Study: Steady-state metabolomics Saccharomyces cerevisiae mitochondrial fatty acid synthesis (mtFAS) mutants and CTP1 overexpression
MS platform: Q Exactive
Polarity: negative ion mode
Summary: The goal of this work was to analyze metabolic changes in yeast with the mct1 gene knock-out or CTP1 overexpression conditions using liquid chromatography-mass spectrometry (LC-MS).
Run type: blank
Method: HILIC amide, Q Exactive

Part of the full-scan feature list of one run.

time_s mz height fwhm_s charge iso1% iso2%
332 167.037 1.6e6 5 - - -
332 103.018 1.6e6 2 - - -
332 142.016 1.4e6 2 - - -
332 94.005 1.4e6 2 - - -
332 183.042 1.3e6 6 - - -
332 262.084 1.2e6 3 - - -
332 162.042 9.2e5 4 - - -
332 121.028 3.9e6 2 - - -
332 187.074 3.4e6 5 - - -
332 144.044 3.2e6 3 - - -
332 144.021 3.0e6 2 - - -
332 212.058 2.8e6 4 - - -
332 145.016 2.8e6 1 - - -
332 238.085 2.7e6 6 - - -
332 97.005 2.5e6 3 - - -
332 162.031 2.5e6 3 - - -
332 102.010 2.5e6 2 - - -
332 197.058 2.4e6 2 - - -
332 156.032 2.4e6 1 - - -
332 186.042 2.3e6 3 - - -
332 133.016 2.2e6 1 - - -
332 119.049 1.9e6 3 - - -
332 189.042 1.9e6 5 - - -
332 129.034 1.8e6 4 - - -
332 136.015 1.7e6 2 - - -
332 135.040 1.7e6 3 - - -
332 168.032 1.6e6 1 - - -
332 239.069 1.6e6 7 - - -
332 130.029 1.6e6 4 - - -
332 106.005 1.5e6 2 - - -
332 175.026 1.5e6 2 - - -
332 120.061 1.4e6 3 - - -
332 123.031 1.4e6 2 - - -
332 101.000 1.2e6 3 - - -
332 145.028 1.1e6 4 - - -
332 180.032 1.1e6 3 - - -
332 123.040 9.9e5 4 - - -
332 144.032 9.6e5 6 - - -
332 213.053 9.5e5 5 - - -
332 109.005 9.1e5 2 - - -
332 80.002 8.8e5 4 - - -
332 134.047 8.5e5 6 - - -
332 210.042 8.3e5 6 - - -
332 197.066 8.2e5 3 - - -
332 184.027 8.1e5 5 - - -
333 106.037 1.9e6 1 - - -
333 81.046 2.9e6 4 - - -
333 106.046 2.0e6 10 - - -
333 185.058 1.3e6 2 - - -
333 106.047 1.1e6 3 - - -
333 105.034 1.1e6 5 - - -
334 283.264 1.8e6 7 - - -
334 156.040 8.1e5 3 - - -
336 121.028 3.6e6 1 - - -
336 106.037 2.2e6 1 - - -
336 81.046 2.9e6 2 - - -
336 106.046 1.8e6 2 - - -
337 135.971 9.6e5 3 - - -
337 266.116 2.5e6 12 - - -
337 253.084 2.2e6 9 - - -
337 279.111 1.5e6 5 - - -
337 291.111 1.4e6 7 - - -
337 231.100 1.3e6 2 - - -
337 281.248 1.3e6 4 - - -
337 270.111 1.1e6 7 - - -
337 277.095 1.0e6 3 - - -
337 224.058 1.0e6 9 - - -
337 134.047 9.7e5 4 - - -
337 283.095 9.1e5 9 - - -
337 248.069 8.3e5 6 - - -
337 225.053 8.1e5 2 - - -
337 307.142 8.1e5 2 - - -
338 255.233 2.0e6 6 - - -
338 202.110 1.1e6 2 - - -
338 188.047 1.0e6 15 - - -
338 265.084 9.8e5 21 - - -
338 271.095 9.6e5 6 - - -
338 151.099 9.4e5 14 - - -
338 285.110 8.2e5 18 - - -
338 321.121 8.0e5 7 - - -
338 307.106 7.8e5 4 - - -
338 296.126 1.2e6 16 - - -
339 106.048 1.2e6 3 - - -
339 104.026 3.4e6 7 - - -
339 97.005 2.4e6 2 - - -
339 197.047 1.3e6 5 - - -
339 120.044 1.3e6 5 - - -
339 101.000 1.2e6 3 - - -
339 121.005 1.1e6 6 - - -
339 160.015 9.8e5 4 - - -
339 254.079 9.4e5 5 - - -
339 121.016 9.4e5 2 - - -
339 122.040 8.2e5 7 - - -
339 225.053 8.1e5 2 - - -
340 141.021 3.9e6 3 - - -
340 132.021 3.8e6 3 - - -
340 118.005 2.8e6 2 - - -
340 144.044 2.8e6 7 - - -
340 145.016 2.2e6 3 - - -
340 171.031 2.1e6 4 - - -
340 142.016 2.1e6 3 - - -
340 124.015 2.0e6 3 - - -
340 130.029 1.9e6 3 - - -
340 133.016 1.7e6 3 - - -
340 235.074 1.6e6 6 - - -
340 103.018 1.6e6 2 - - -
340 174.031 1.4e6 7 - - -
340 114.010 1.4e6 7 - - -
340 185.071 1.3e6 6 - - -
340 209.058 1.3e6 3 - - -
340 183.042 1.1e6 3 - - -
340 163.026 1.1e6 3 - - -
340 157.016 1.1e6 3 - - -
340 156.032 1.9e6 4 - - -
340 169.016 8.9e5 4 - - -
341 106.046 2.0e6 5 - - -
341 240.108 8.3e5 14 - - -
341 257.116 1.7e6 12 - - -
341 134.047 9.4e5 7 - - -
341 152.083 8.7e5 18 - - -
342 133.016 1.9e6 3 - - -
343 134.895 3.2e6 2 - - -
343 172.027 9.0e5 3 - - -
343 112.986 8.5e5 5 - - -
343 169.040 8.4e5 3 - - -
343 184.027 7.8e5 3 - - -
343 121.028 3.4e6 2 - - -
343 141.021 3.4e6 2 - - -
343 181.052 3.3e6 8 - - -
343 158.056 2.9e6 2 - - -
343 144.021 2.4e6 2 - - -
343 97.005 2.3e6 2 - - -
343 129.046 2.2e6 6 - - -
343 124.015 2.0e6 2 - - -
343 119.049 2.0e6 3 - - -
343 145.016 1.8e6 2 - - -
343 187.082 1.8e6 8 - - -
343 77.014 1.7e6 3 - - -
343 186.067 1.6e6 8 - - -
343 134.040 1.5e6 8 - - -
343 121.056 1.4e6 4 - - -
343 175.026 1.3e6 2 - - -
343 194.047 1.1e6 1 - - -
343 180.032 1.0e6 8 - - -
343 158.060 9.6e5 3 - - -
343 145.028 9.3e5 8 - - -
343 136.056 7.8e5 23 - - -
343 224.094 3.2e6 19 1 12 -
343 106.046 2.0e6 2 - - -
343 294.111 1.2e6 9 - - -
343 281.115 1.0e6 16 - - -
343 135.044 1.0e6 2 - - -
343 186.086 1.0e6 11 - - -
343 309.122 8.5e5 6 - - -
343 106.030 7.9e5 3 - - -
343 245.115 8.0e5 18 - - -
345 131.041 2.4e6 5 - - -
345 145.016 2.1e6 1 - - -
345 102.010 2.0e6 2 - - -
345 148.063 1.9e6 7 - - -
345 174.042 1.8e6 2 - - -
345 103.018 1.5e6 4 - - -
345 136.016 1.4e6 2 - - -
345 106.049 1.1e6 3 - - -
345 175.026 1.1e6 2 - - -
345 143.049 1.1e6 5 - - -
345 169.040 9.4e5 7 - - -
346 283.264 1.7e6 2 - - -
346 255.233 1.7e6 2 - - -
347 107.038 3.5e6 2 - - -
347 95.062 1.1e6 4 - - -
347 132.061 3.1e6 6 - - -
347 203.094 3.0e6 17 - - -
347 208.063 2.2e6 6 - - -
347 103.031 2.1e6 2 - - -
347 130.029 1.9e6 2 - - -
347 164.066 1.5e6 2 - - -
347 263.105 1.5e6 6 - - -
347 120.061 1.5e6 4 - - -
347 92.029 1.1e6 3 - - -
347 98.036 1.1e6 2 - - -
347 160.088 1.0e6 15 - - -
347 157.060 9.5e5 11 - - -
347 137.060 9.3e5 4 - - -
347 170.036 9.1e5 7 - - -
347 124.056 9.0e5 14 - - -
347 90.018 8.5e5 9 - - -
347 190.082 8.1e5 9 - - -
347 201.098 8.0e5 7 - - -
348 197.083 3.0e6 11 - - -
348 121.028 2.8e6 2 - - -
348 91.034 2.4e6 13 - - -
348 176.083 2.2e6 13 - - -
348 242.105 1.8e6 11 - - -
348 267.100 1.6e6 27 - - -
348 108.040 1.5e6 2 - - -
348 211.063 1.1e6 18 - - -
348 147.044 7.8e5 4 - - -
348 215.094 1.8e6 26 - - -
348 145.041 1.1e6 15 - - -
348 265.120 1.1e6 6 - - -
348 134.047 9.2e5 7 - - -
348 93.046 1.8e6 4 - - -
349 81.046 3.9e6 16 - - -
349 106.045 3.0e6 2 - - -
349 106.037 2.2e6 2 - - -
349 175.099 1.2e6 15 - - -
349 108.021 3.4e6 4 - - -
349 172.052 3.3e6 11 - - -
349 141.021 3.3e6 2 - - -
349 170.073 2.7e6 18 - - -
349 195.068 2.6e6 11 - - -
349 117.046 2.5e6 16 - - -
349 222.079 2.3e6 9 - - -
349 118.005 2.3e6 2 - - -
349 124.015 2.2e6 6 - - -
349 131.062 2.1e6 8 - - -
349 129.034 2.0e6 4 - - -
349 213.078 2.0e6 24 - - -
349 154.041 1.8e6 9 - - -
349 145.060 1.5e6 4 - - -
349 145.016 1.5e6 4 - - -
349 199.099 1.5e6 17 - - -
349 269.116 1.4e6 9 - - -
349 180.078 1.3e6 20 - - -
349 236.094 1.3e6 18 - - -
349 219.089 1.3e6 15 - - -
349 154.062 1.3e6 15 - - -
349 140.026 1.2e6 4 - - -
349 128.026 1.2e6 2 - - -
349 117.029 1.2e6 1 - - -
349 103.018 1.1e6 2 - - -
349 209.083 1.1e6 10 - - -
349 231.089 1.1e6 14 - - -
349 121.056 1.0e6 4 - - -
349 168.057 1.0e6 11 - - -
349 147.076 1.0e6 6 - - -
349 238.110 9.3e5 12 - - -
349 184.071 9.2e5 4 - - -
349 252.089 9.1e5 11 - - -
349 184.052 8.8e5 2 - - -
349 174.087 8.6e5 8 - - -
349 125.055 8.6e5 4 - - -
349 108.046 8.0e5 4 - - -
349 234.078 7.9e5 5 - - -
349 96.046 7.7e5 6 - - -
349 240.089 2.1e6 15 - - -
349 137.055 9.0e5 11 - - -
349 111.057 8.4e5 18 - - -
350 227.094 9.7e5 8 - - -
350 254.105 9.3e5 24 - - -
350 279.100 8.8e5 12 - - -
350 211.099 1.0e6 9 - - -
351 121.030 8.2e5 3 - - -
352 270.100 8.2e5 12 - - -
352 103.018 8.9e5 1 - - -
353 103.018 7.7e5 1 - - -
353 136.892 1.7e6 2 - - -
353 192.078 1.2e6 19 - - -
354 81.046 3.8e6 2 - - -
354 103.018 1.1e6 2 - - -
354 141.067 1.0e6 2 - - -
354 149.072 9.3e5 16 - - -
354 92.029 8.5e5 3 - - -
354 117.029 8.3e5 6 - - -
354 166.062 2.5e6 11 - - -
354 188.083 1.4e6 21 - - -
354 207.089 9.5e5 11 - - -
355 97.041 3.2e6 15 - - -
355 147.057 2.3e6 17 - - -
355 128.013 7.7e5 7 - - -
355 80.002 8.9e5 10 - - -
356 136.892 2.2e6 1 - - -
356 204.078 1.1e6 15 - - -
356 165.067 7.9e5 15 - - -
358 220.084 9.4e5 4 - - -
358 103.018 1.0e6 2 - - -
358 94.005 1.1e6 2 - - -
358 113.036 1.0e6 4 - - -
358 153.031 9.0e5 4 - - -
359 163.052 1.3e6 6 - - -
359 106.049 8.0e5 5 - - -
359 153.067 7.7e5 11 - - -
359 194.057 9.8e5 6 - - -
359 167.046 8.6e5 5 - - -
360 82.041 3.2e6 1 - - -
360 98.025 2.6e6 5 - - -
360 82.030 3.9e6 2 - - -
360 111.020 2.6e6 5 - - -
360 139.052 2.1e6 13 - - -
360 94.030 2.0e6 6 - - -
360 75.009 9.8e5 12 - - -
360 112.041 8.0e5 6 - - -
360 82.041 3.0e6 2 - - -
361 101.000 1.2e6 4 - - -
361 217.003 1.3e6 3 - - -
361 184.010 8.5e5 6 - - -
362 201.026 1.7e6 4 - - -
363 134.899 8.1e5 2 - - -
363 94.005 7.8e5 2 - - -
363 157.052 3.8e6 2 - - -
363 171.068 3.5e6 2 - - -
363 159.068 2.7e6 2 - - -
363 144.057 2.4e6 2 - - -
363 89.015 2.0e6 2 - - -
363 156.057 1.6e6 2 - - -
363 146.073 1.4e6 2 - - -
363 142.041 1.4e6 2 - - -
363 115.031 1.4e6 2 - - -
363 198.079 1.3e6 2 - - -
363 183.068 1.3e6 2 - - -
363 189.078 1.2e6 2 - - -
363 186.079 1.2e6 2 - - -
363 173.083 1.2e6 2 - - -
363 174.067 1.1e6 2 - - -
363 185.083 1.0e6 2 - - -
363 210.079 1.0e6 2 - - -
363 169.052 9.6e5 2 - - -
363 201.078 9.3e5 2 - - -
364 101.000 9.8e5 2 - - -
364 93.010 3.6e6 12 - - -
364 107.045 2.6e6 2 - - -
364 82.030 2.1e6 2 - - -
364 110.036 1.6e6 2 - - -
364 82.041 1.5e6 2 - - -
364 111.020 1.2e6 1 - - -
364 81.046 1.2e6 1 - - -
364 104.026 8.1e5 1 - - -
365 135.895 1.5e6 1 - - -
365 132.901 7.9e5 1 - - -
365 148.052 2.6e6 2 - - -
365 145.052 2.4e6 2 - - -
365 105.046 2.3e6 2 - - -
365 136.052 2.0e6 2 - - -
365 107.045 1.6e6 2 - - -
365 150.067 1.3e6 2 - - -
365 82.041 1.1e6 2 - - -
366 120.057 3.2e6 2 - - -
366 131.037 2.7e6 1 - - -
366 157.052 2.6e6 1 - - -
366 171.068 2.6e6 1 - - -
366 118.041 2.2e6 2 - - -
366 116.026 1.8e6 2 - - -
366 89.015 1.7e6 1 - - -
366 159.068 1.5e6 2 - - -
366 144.057 1.5e6 2 - - -
366 175.063 1.1e6 2 - - -
366 160.052 1.1e6 2 - - -
366 147.068 1.1e6 2 - - -
366 156.057 1.0e6 1 - - -
366 187.063 9.8e5 2 - - -
366 162.068 9.8e5 2 - - -
366 183.068 9.6e5 1 - - -
366 146.073 9.2e5 1 - - -
366 115.031 8.8e5 1 - - -
366 142.041 8.7e5 1 - - -
366 198.079 8.2e5 1 - - -
366 186.079 7.8e5 1 - - -
366 135.895 1.3e6 1 1 19 -
367 82.030 8.3e5 2 - - -
370 82.030 1.3e6 1 - - -
370 82.041 1.1e6 1 - - -
370 108.021 9.2e5 1 - - -
370 85.005 2.7e6 1 - - -
371 131.037 1.4e6 2 - - -
372 83.025 3.9e6 1 - - -
372 124.052 1.8e6 2 - - -
372 122.036 1.7e6 2 - - -
373 130.041 1.2e6 3 - - -
373 132.057 1.1e6 1 - - -
373 120.057 1.1e6 3 - - -
373 109.041 2.5e6 1 - - -
373 83.025 2.1e6 1 - - -
373 124.052 8.7e5 1 - - -
373 122.036 8.4e5 1 - - -
373 107.037 7.7e5 1 - - -
374 109.041 2.4e6 1 - - -
374 134.036 1.4e6 3 - - -
374 148.052 1.0e6 2 - - -
375 83.025 1.8e6 1 - - -
375 122.036 9.2e5 1 - - -
376 96.960 3.0e6 3 - - -
387 85.004 1.0e6 2 - - -
391 130.041 9.1e5 2 1 7 -
392 85.004 1.1e6 8 - - -
394 132.057 8.0e5 2 - - -
396 109.041 1.2e6 1 - - -
396 91.030 8.2e5 1 - - -
396 83.025 1.0e6 19 - - -
397 85.005 9.6e5 1 - - -
400 85.004 9.8e5 7 - - -
405 184.010 1.5e6 40 1 3 15
410 187.010 1.3e6 40 - - -
412 202.988 7.9e5 33 1 6 -
416 194.906 1.1e6 81 - - -
419 106.041 2.2e6 10 - - -
421 146.966 2.6e6 80 - - -
422 85.004 8.8e5 6 1 3 -
431 85.004 8.1e5 2 - - -
453 217.003 3.3e6 30 1 7 -
